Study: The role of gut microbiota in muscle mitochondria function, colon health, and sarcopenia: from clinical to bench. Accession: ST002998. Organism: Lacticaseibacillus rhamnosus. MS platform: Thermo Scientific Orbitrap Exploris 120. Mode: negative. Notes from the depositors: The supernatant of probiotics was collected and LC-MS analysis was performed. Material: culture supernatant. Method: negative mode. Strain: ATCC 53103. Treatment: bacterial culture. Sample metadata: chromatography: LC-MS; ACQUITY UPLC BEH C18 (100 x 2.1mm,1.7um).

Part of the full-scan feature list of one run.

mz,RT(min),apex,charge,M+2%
707.9,4.27,1.3e5,-,-
510.2,4.27,1.3e5,-,-
402.1,4.27,1.2e5,-,-
231.0,4.27,1.2e5,-,-
696.3,4.27,1.1e5,-,-
775.8,4.27,1.1e5,-,-
737.3,4.27,1.0e5,-,-
708.4,4.27,8.4e4,-,-
561.2,4.27,7.8e4,-,-
587.2,4.27,7.5e4,-,-
737.8,4.27,6.8e4,-,-
677.3,4.27,6.5e4,-,-
546.3,4.27,5.9e4,-,-
893.4,4.27,5.8e4,-,-
407.7,4.27,5.8e4,-,-
456.2,4.27,5.0e4,-,-
1143.0,4.27,4.8e4,-,-
803.4,4.27,3.9e4,-,-
175.0,4.28,9.5e5,-,-
575.2,4.28,9.4e5,1,6
865.4,4.28,5.5e5,1,-
524.2,4.28,4.3e5,1,-
338.1,4.28,3.6e5,-,-
582.2,4.28,3.4e5,1,-
157.0,4.28,3.0e5,-,-
441.7,4.28,2.9e5,-,-
400.2,4.28,2.8e5,-,-
483.1,4.28,2.8e5,-,-
239.0,4.28,2.8e5,-,-
433.1,4.28,2.4e5,-,-
401.7,4.28,2.1e5,-,-
328.1,4.28,1.8e5,-,-
432.2,4.28,1.8e5,-,-
442.2,4.28,1.4e5,-,-
910.4,4.28,1.4e5,-,-
269.1,4.28,1.3e5,-,-
804.4,4.28,1.3e5,1,-
853.4,4.28,1.1e5,-,-
543.2,4.28,9.4e4,-,-
663.3,4.28,9.3e4,-,-
1143.5,4.28,7.9e4,-,-
569.1,4.28,7.4e4,-,-
563.1,4.28,7.2e4,-,-
647.3,4.28,6.0e4,-,-
762.4,4.28,5.8e4,-,-
372.1,4.28,5.5e4,-,-
641.1,4.28,3.7e4,-,-
94.0,4.28,3.3e4,-,-
306.1,4.29,1.5e6,1,-
599.3,4.29,1.2e6,1,-
599.8,4.29,7.8e5,-,-
345.1,4.29,7.1e5,-,-
370.2,4.29,4.8e5,-,-
257.1,4.29,4.2e5,-,-
199.0,4.29,3.9e5,-,-
741.4,4.29,2.9e5,1,-
608.8,4.29,2.7e5,1,-
376.1,4.29,2.5e5,-,-
616.3,4.29,2.3e5,-,-
606.3,4.29,2.1e5,-,-
574.2,4.29,1.6e5,-,-
767.8,4.29,1.4e5,-,-
768.3,4.29,1.0e5,-,-
648.3,4.29,1.0e5,-,-
256.2,4.29,8.9e4,-,-
388.1,4.29,8.6e4,-,-
364.1,4.29,8.6e4,-,-
648.8,4.29,8.1e4,-,-
770.3,4.29,7.6e4,-,-
344.2,4.29,6.8e4,-,-
661.3,4.29,6.5e4,-,-
675.3,4.29,6.3e4,-,-
426.2,4.29,6.1e4,-,-
578.3,4.29,6.0e4,-,-
879.4,4.29,4.7e4,-,-
521.2,4.29,4.6e4,-,-
170.1,4.29,3.6e4,-,-
517.2,4.31,9.3e5,1,-
293.0,4.31,5.9e5,-,-
354.1,4.31,5.4e5,-,-
936.4,4.31,3.2e5,1,-
682.3,4.31,2.8e5,-,-
851.4,4.31,2.6e5,1,-
720.3,4.31,2.2e5,1,-
880.4,4.31,2.1e5,-,-
512.7,4.31,2.1e5,-,-
682.8,4.31,2.0e5,-,-
212.1,4.31,1.9e5,-,-
214.1,4.31,1.9e5,-,-
467.7,4.31,1.8e5,-,-
235.0,4.31,1.7e5,-,-
242.1,4.31,1.5e5,-,-
566.8,4.31,1.5e5,-,-
513.2,4.31,1.3e5,-,-
668.3,4.31,1.2e5,-,-
211.0,4.31,1.2e5,-,-
504.2,4.31,1.2e5,-,-
660.8,4.31,1.1e5,-,-
359.7,4.31,1.1e5,-,-
468.2,4.31,9.5e4,-,-
765.9,4.31,8.7e4,-,-
530.2,4.31,8.6e4,-,-
594.2,4.31,8.1e4,-,-
966.0,4.31,7.9e4,-,-
647.8,4.31,7.6e4,-,-
463.2,4.31,6.7e4,-,-
358.1,4.31,3.9e4,-,-
108.0,4.31,3.3e4,-,-
187.0,4.32,4.8e5,-,-
233.0,4.32,4.7e5,-,-
749.4,4.32,3.4e5,-,-
629.1,4.32,2.9e5,-,-
527.1,4.32,2.7e5,-,-
446.1,4.32,2.3e5,-,-
843.4,4.32,1.6e5,-,-
379.1,4.32,1.4e5,-,-
567.3,4.32,1.2e5,-,-
710.4,4.32,1.1e5,-,-
515.2,4.32,6.6e4,-,-
826.4,4.32,5.6e4,-,-
135.0,4.32,4.9e4,-,-
248.0,4.33,5.9e5,1,-
125.0,4.33,5.8e5,-,-
792.3,4.33,5.2e5,-,-
618.3,4.33,4.3e5,-,-
346.1,4.33,3.4e5,-,-
841.4,4.33,3.4e5,-,-
734.3,4.33,3.0e5,-,-
614.2,4.33,2.8e5,-,-
841.9,4.33,2.8e5,-,-
421.2,4.33,2.8e5,-,-
332.1,4.33,1.9e5,-,-
540.2,4.33,1.7e5,-,-
389.1,4.33,1.3e5,-,-
295.0,4.34,1.4e6,-,-
779.9,4.34,1.4e6,1,-
780.4,4.34,1.2e6,-,-
430.2,4.34,8.3e5,-,-
259.0,4.34,6.3e5,-,-
595.3,4.34,2.8e5,-,-
542.3,4.34,2.4e5,-,-
217.0,4.35,1.5e6,-,-
201.0,4.36,1.1e6,-,-
155.0,4.36,8.9e5,-,-
597.1,4.36,6.6e5,-,-
255.0,4.36,5.4e5,-,-
229.0,4.36,3.8e5,-,-
289.0,4.36,3.7e5,-,-
283.3,4.36,3.2e5,-,-
503.0,4.37,1.4e6,-,-
171.0,4.37,5.4e5,-,-
506.9,4.37,3.5e5,-,-
957.4,4.37,2.8e5,-,-
318.1,4.38,1.1e6,-,-
470.9,4.38,7.0e5,-,-
412.9,4.38,6.7e5,-,-
311.0,4.38,6.6e5,-,-
202.1,4.38,6.4e5,-,-
495.7,4.38,3.8e5,-,-
425.0,4.38,2.9e5,-,-
317.1,4.39,7.4e5,-,-
475.7,4.40,1.3e6,-,-
174.9,4.40,7.4e5,-,-
476.2,4.40,5.7e5,-,-
158.9,4.40,3.4e5,-,-
292.9,4.42,6.0e5,-,-
680.3,4.42,3.8e5,-,-
633.8,4.43,4.8e5,-,-
433.1,4.43,3.6e5,-,-
953.5,4.43,3.5e5,-,-
119.0,4.43,1.9e5,-,-
731.3,4.44,9.9e5,-,-
304.1,4.44,5.1e5,-,-
628.1,4.44,4.2e5,-,-
687.3,4.44,2.7e5,-,-
335.2,4.45,1.3e6,-,-
547.2,4.45,1.0e6,-,-
730.8,4.45,1.0e6,-,-
637.3,4.45,9.1e5,-,-
637.8,4.45,6.0e5,-,-
661.3,4.45,5.5e5,-,-
788.9,4.45,5.1e5,-,-
331.2,4.45,5.1e5,-,-
547.7,4.45,4.7e5,-,-
937.9,4.45,4.4e5,-,-
245.1,4.45,4.3e5,-,-
938.4,4.45,3.4e5,-,-
531.1,4.45,3.0e5,-,-
333.1,4.45,2.6e5,-,-
521.2,4.45,2.3e5,-,-
420.2,4.45,1.7e5,-,-
625.2,4.45,1.4e5,-,-
255.2,4.46,5.6e5,-,-
700.3,4.46,2.1e5,-,-
375.1,4.47,6.5e5,-,-
660.8,4.47,5.5e5,-,-
836.9,4.47,4.7e5,1,-
837.4,4.47,4.7e5,-,-
703.8,4.47,2.5e5,-,-
801.3,4.47,1.7e5,-,-
746.3,4.47,1.6e5,-,-
357.0,4.48,8.8e5,-,-
600.3,4.48,4.9e5,-,-
552.3,4.48,2.5e5,-,-
513.2,4.48,2.2e5,-,-
548.8,4.49,8.2e5,-,-
626.3,4.49,5.2e5,1,-
549.3,4.49,4.6e5,-,-
584.3,4.49,2.9e5,-,-
364.2,4.49,2.0e5,-,-
1041.0,4.49,1.6e5,-,-
519.7,4.50,6.2e5,1,-
845.4,4.50,5.1e5,-,-
559.7,4.50,4.1e5,-,-
796.9,4.50,3.9e5,-,-
436.2,4.50,2.5e5,-,-
333.5,4.50,2.4e5,-,-
560.2,4.50,2.4e5,-,-
673.3,4.50,2.2e5,-,-
811.8,4.50,2.0e5,-,-
725.8,4.50,1.9e5,-,-
586.3,4.52,5.9e5,1,-
844.9,4.52,5.0e5,1,-
627.8,4.52,3.8e5,-,-
520.2,4.52,3.8e5,-,-
336.1,4.52,3.3e5,-,-
797.4,4.52,3.0e5,-,-
205.0,4.52,2.3e5,-,-
394.2,4.52,2.2e5,-,-
742.3,4.52,1.8e5,-,-
512.2,4.52,1.7e5,-,-
442.2,4.52,1.3e5,-,-
610.6,4.52,1.0e5,-,-
547.8,4.53,8.7e5,-,-
548.3,4.53,6.2e5,-,-
572.3,4.53,5.7e5,-,-
655.3,4.53,3.3e5,-,-
741.8,4.53,1.9e5,-,-
255.2,4.54,4.9e5,-,-
625.3,4.54,3.2e5,-,-
779.4,4.54,2.8e5,-,-
242.2,4.54,2.3e5,-,-
492.2,4.54,1.4e5,-,-
757.8,4.55,9.4e5,1,-
666.8,4.55,8.6e5,-,-
161.0,4.55,8.0e5,-,-
283.3,4.55,3.5e5,-,-
589.8,4.55,2.0e5,-,-
289.0,4.55,1.9e5,-,-
508.9,4.55,1.8e5,-,-
886.4,4.55,1.6e5,-,-
505.0,4.56,1.4e6,-,-
295.0,4.56,1.3e6,-,-
158.0,4.56,1.1e6,-,-
215.0,4.56,1.1e6,-,-
445.0,4.56,9.8e5,1,-
426.0,4.56,9.3e5,-,-
429.0,4.56,7.0e5,1,-
172.0,4.56,6.7e5,-,-
758.3,4.56,5.9e5,-,-
222.5,4.56,5.5e5,-,-
418.0,4.56,4.5e5,-,-
171.0,4.56,4.1e5,-,-
300.0,4.56,3.9e5,-,-
410.9,4.56,3.7e5,-,-
294.0,4.56,3.0e5,-,-
1019.9,4.56,2.6e5,-,-
716.3,4.56,2.4e5,-,-
350.9,4.56,2.2e5,-,-
160.1,4.56,2.1e5,-,-
623.0,4.56,1.9e5,-,-
1020.4,4.56,1.5e5,-,-
299.2,4.56,1.4e5,-,-
681.8,4.56,1.2e5,-,-
269.2,4.56,1.1e5,-,-
214.5,4.57,1.0e6,-,-
229.5,4.57,8.5e5,-,-
474.2,4.57,7.6e5,-,-
230.0,4.57,7.1e5,-,-
194.0,4.57,5.7e5,-,-
414.2,4.57,3.2e5,-,-
426.5,4.57,3.0e5,-,-
422.1,4.57,2.9e5,-,-
431.0,4.57,2.7e5,-,-
843.9,4.57,2.4e5,-,-
263.0,4.57,2.3e5,-,-
589.3,4.57,2.1e5,-,-
600.8,4.57,1.9e5,-,-
337.0,4.57,1.6e5,-,-
803.3,4.57,1.2e5,-,-
460.9,4.57,1.1e5,-,-
122.0,4.57,9.9e4,-,-
979.1,4.58,3.6e5,-,-
843.4,4.58,3.3e5,-,-
978.4,4.58,3.1e5,-,-
629.3,4.58,2.1e5,-,-
256.2,4.58,9.8e4,-,-
667.3,4.59,1.3e6,-,-
667.8,4.59,6.3e5,-,-
781.4,4.59,3.9e5,1,-
850.4,4.59,2.6e5,-,-
446.2,4.59,2.5e5,-,-
467.0,4.59,2.4e5,-,-
976.9,4.59,2.0e5,-,-
977.4,4.59,1.9e5,-,-
1019.4,4.59,1.8e5,-,-
901.4,4.60,6.9e5,1,-
901.9,4.60,4.1e5,-,-
551.7,4.60,4.0e5,-,-
834.4,4.60,2.2e5,-,-
145.1,4.60,1.9e5,-,-
488.2,4.60,1.2e5,-,-
293.2,4.60,1.1e5,-,-
421.1,4.61,7.6e5,-,-
835.4,4.61,3.1e5,-,-
466.5,4.61,2.3e5,-,-
221.0,4.61,2.3e5,-,-
457.7,4.61,2.3e5,-,-
178.0,4.61,1.7e5,-,-
834.9,4.61,1.3e5,-,-
598.7,4.61,1.3e5,-,-
838.9,4.63,1.4e6,1,-
839.4,4.63,1.1e6,1,-
909.4,4.63,7.9e5,1,-
717.3,4.63,3.5e5,-,-
748.3,4.63,3.2e5,-,-
598.2,4.63,3.0e5,-,-
673.3,4.63,3.0e5,-,-
775.3,4.63,1.7e5,-,-
626.8,4.63,1.2e5,-,-
774.9,4.63,1.0e5,-,-
743.3,4.63,9.8e4,-,-
773.8,4.63,9.7e4,-,-
168.0,4.63,9.6e4,-,-
144.1,4.63,8.5e4,-,-
648.8,4.63,5.9e4,-,-
534.7,4.64,4.5e5,-,-
716.8,4.64,4.1e5,-,-
682.3,4.64,1.8e5,-,-
466.1,4.64,1.7e5,-,-
486.5,4.64,1.7e5,-,-
893.4,4.64,1.3e5,-,-
671.9,4.64,1.3e5,-,-
485.7,4.64,7.2e4,-,-
655.3,4.65,3.4e5,1,-
677.6,4.65,2.8e5,-,-
748.8,4.65,2.3e5,-,-
771.3,4.65,1.5e5,1,-
1008.4,4.65,1.3e5,-,-
1007.9,4.65,9.6e4,1,-
257.1,4.65,7.1e4,-,-
433.1,4.65,6.0e4,-,-
1017.4,4.66,5.0e5,-,-
128.0,4.66,3.3e5,-,-
1016.9,4.66,3.2e5,-,-
801.7,4.66,3.0e5,-,-
506.2,4.66,3.0e5,-,-
877.4,4.66,2.9e5,-,-
677.9,4.66,2.9e5,-,-
466.7,4.66,2.7e5,-,-
1024.5,4.66,2.5e5,-,-
876.9,4.66,2.3e5,-,-
814.8,4.66,1.8e5,-,-
281.2,4.66,1.6e5,-,-
678.3,4.66,1.3e5,-,-
749.3,4.66,1.1e5,-,-
470.7,4.66,9.5e4,-,-
336.2,4.66,8.9e4,-,-
165.0,4.66,7.7e4,-,-
754.8,4.66,7.6e4,-,-
577.3,4.66,7.1e4,-,-
569.6,4.66,6.8e4,-,-
631.0,4.66,4.9e4,-,-
802.0,4.67,4.9e5,-,-
963.5,4.67,2.0e5,1,-
1106.5,4.67,1.9e5,1,-
948.9,4.67,1.9e5,-,-
1106.0,4.67,1.9e5,-,-
1021.0,4.67,1.7e5,-,-
949.4,4.67,1.6e5,-,-
737.3,4.67,1.1e5,-,-
767.3,4.67,9.6e4,-,-
601.2,4.67,5.7e4,-,-
704.3,4.68,4.5e5,-,-
1051.5,4.68,4.3e5,1,-
1052.0,4.68,4.2e5,-,-
1056.9,4.68,2.9e5,1,-
789.3,4.68,2.5e5,-,-
293.2,4.68,1.7e5,-,-
869.3,4.68,1.7e5,1,-
920.4,4.68,1.7e5,-,-
789.8,4.68,1.6e5,-,-
727.3,4.68,1.3e5,-,-
339.0,4.68,1.3e5,-,-
1097.0,4.68,1.3e5,-,-
992.4,4.68,1.1e5,-,-
1101.5,4.68,9.5e4,-,-
689.8,4.68,9.1e4,-,-
945.4,4.68,8.5e4,-,-
180.1,4.68,7.6e4,-,-
